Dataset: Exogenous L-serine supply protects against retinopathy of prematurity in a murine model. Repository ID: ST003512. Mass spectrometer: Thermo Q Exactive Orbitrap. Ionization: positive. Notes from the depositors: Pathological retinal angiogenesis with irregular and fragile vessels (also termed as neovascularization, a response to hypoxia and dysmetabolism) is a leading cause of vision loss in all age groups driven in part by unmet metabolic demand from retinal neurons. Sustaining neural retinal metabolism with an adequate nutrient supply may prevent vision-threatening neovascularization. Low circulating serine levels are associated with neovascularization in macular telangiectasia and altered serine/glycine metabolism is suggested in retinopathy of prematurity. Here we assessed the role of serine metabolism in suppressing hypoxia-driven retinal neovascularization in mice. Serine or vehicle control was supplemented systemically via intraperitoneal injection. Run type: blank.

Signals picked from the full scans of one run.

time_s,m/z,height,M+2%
1392,169.1329,6.6e3,-
1394,284.8660,1.1e4,-
1395,90.0553,6.2e3,-
1395,147.0548,6.0e3,-
1396,194.8762,9.6e3,-
1396,218.8590,7.9e3,-
1396,252.9962,7.0e3,-
1398,74.1086,1.2e4,-
1398,150.1120,6.5e3,-
1398,144.1380,6.4e3,-
1398,172.1690,6.2e3,-
1399,243.2059,6.0e3,-
1399,164.1276,5.9e3,-
1401,252.1253,6.8e3,-
1401,225.1953,6.0e3,-
1402,180.9033,1.4e4,-
1402,156.9326,7.0e3,-
1402,110.0601,6.7e3,-
1402,85.0400,6.5e3,-
1402,285.2969,5.9e3,-
1403,127.0977,3.3e4,-
1403,98.0967,2.5e4,-
1403,99.0920,1.4e4,-
1403,74.0856,1.1e4,-
1403,221.8966,7.1e3,-
1403,212.1638,6.2e3,-
1403,145.1331,6.0e3,-
1405,247.1774,1.0e4,-
1405,267.1078,7.3e3,-
1405,284.1360,7.0e3,-
1405,124.1119,6.0e3,-
1405,158.9215,6.0e3,-
1406,131.0893,8.3e3,-
1406,138.0546,7.5e3,-
1406,183.1098,6.5e3,-
1408,105.9536,4.1e4,-
1408,298.1864,1.3e4,-
1408,167.1061,8.3e3,-
1408,340.8326,7.3e3,-
1408,192.1588,6.2e3,-
